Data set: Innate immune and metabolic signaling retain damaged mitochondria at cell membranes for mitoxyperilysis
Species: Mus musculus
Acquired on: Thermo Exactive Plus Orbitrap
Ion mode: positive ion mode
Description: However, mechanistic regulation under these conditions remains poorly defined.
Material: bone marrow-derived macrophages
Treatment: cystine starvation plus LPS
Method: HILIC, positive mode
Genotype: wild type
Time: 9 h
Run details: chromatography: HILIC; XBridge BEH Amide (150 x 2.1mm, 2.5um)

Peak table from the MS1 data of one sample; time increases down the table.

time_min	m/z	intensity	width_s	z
13.25	184.1442	7.0e5	12	-
13.25	272.1848	5.2e5	10	-
13.25	156.1382	2.2e5	17	-
13.29	110.0199	2.4e6	19	-
13.29	184.9327	1.1e6	152	-
13.29	186.9298	8.0e5	184	-
13.29	213.9824	8.0e5	19	-
13.29	196.9093	7.8e5	10	-
13.29	198.9064	7.4e5	12	-
13.29	225.1956	7.0e5	10	-
13.29	139.9877	5.9e5	134	-
13.29	149.9402	5.7e5	10	-
13.29	89.5066	5.7e5	38	-
13.29	163.9903	5.2e5	10	-
13.29	170.9607	4.2e5	12	-
13.29	307.2663	4.1e5	12	-
13.29	198.0038	4.0e5	12	-
13.29	253.0280	3.9e5	21	-
13.29	86.0962	3.9e5	12	-
13.29	162.0580	3.2e5	70	-
13.29	111.9842	3.2e5	12	-
13.29	312.8013	3.2e5	10	-
13.29	215.9795	3.0e5	10	-
13.29	129.9344	2.9e5	10	-
13.29	141.9831	2.8e5	70	-
13.29	200.9034	2.6e5	10	-
13.29	156.9745	2.4e5	12	-
13.29	353.8277	2.3e5	12	-
13.33	137.0874	1.1e6	14	-
13.33	110.0347	6.9e5	7	-
13.33	172.1693	2.4e5	7	-
13.37	441.2443	1.6e6	9	-
13.37	139.0497	1.3e6	31	-
13.37	400.0091	8.3e5	31	-
13.37	297.1257	7.8e5	31	1
13.37	496.1774	6.5e5	9	-
13.37	358.9826	6.0e5	33	-
13.37	291.0689	5.8e5	9	-
13.37	271.0911	5.6e5	31	-
13.37	228.0973	5.4e5	17	-
13.37	433.3299	2.9e5	364	-
13.41	368.1724	1.4e6	24	1
13.41	137.0618	4.9e5	29	-
13.41	137.0276	3.5e5	12	-
13.41	213.1593	2.7e5	12	-
13.41	133.0491	2.3e5	31	-
13.41	137.0234	2.2e5	9	-
13.45	86.0963	2.6e6	9	-
13.45	354.1759	9.0e5	9	-
13.45	102.0911	6.9e5	7	-
13.45	100.1119	6.1e5	9	-
13.45	156.9838	3.9e5	126	-
13.45	285.2162	3.5e5	12	-
13.49	137.0034	1.3e6	31	1
13.49	266.1377	1.1e6	9	-
13.49	184.1693	1.0e6	14	-
13.49	197.1645	8.3e5	9	-
13.49	203.1769	4.3e5	7	-
13.49	88.0867	3.1e5	12	-
13.53	499.0557	8.1e5	76	-
13.53	714.0610	4.8e5	38	-
13.53	85.0645	3.5e5	12	-
13.53	88.0504	3.1e5	9	-
13.53	181.1624	2.6e5	397	-
13.56	559.3430	3.0e6	12	1
13.56	123.1166	1.1e6	12	-
13.56	513.2656	4.2e5	19	-
13.56	137.0286	3.8e5	24	-
13.56	712.0639	3.4e5	97	-
13.56	503.0498	3.1e5	45	-
13.56	192.1590	2.9e5	10	-
13.60	336.1363	2.2e6	17	1
13.60	110.0347	8.0e5	10	-
13.60	206.1746	7.8e5	10	-
13.60	244.1535	7.6e5	14	1
13.60	186.1616	6.0e5	10	-
13.60	168.1380	5.0e5	10	-
13.60	141.1020	5.0e5	17	-
13.60	733.9549	4.0e5	26	2
13.60	112.0755	3.1e5	10	-
13.60	397.0431	2.4e5	41	-
13.60	146.1174	2.3e5	29	-
13.64	185.1281	1.1e6	17	-
13.64	72.0807	6.2e5	9	-
13.64	204.1225	2.6e5	14	-
13.64	137.0006	2.1e5	21	-
13.68	137.0025	8.7e5	12	-
13.68	721.4490	2.7e5	26	2
13.68	692.9156	2.2e5	14	2
13.72	537.1677	3.0e6	19	1
13.72	119.0350	1.2e6	17	-
13.72	281.1155	1.2e6	12	-
13.72	270.0847	8.8e5	31	-
13.72	314.1447	5.1e5	31	1
13.72	328.1370	5.0e5	31	-
13.72	85.0758	4.4e5	12	-
13.72	165.1369	3.2e5	399	-
13.72	67.0289	2.1e5	28	-
13.76	274.0911	1.6e6	17	1
13.76	173.1646	1.3e6	7	-
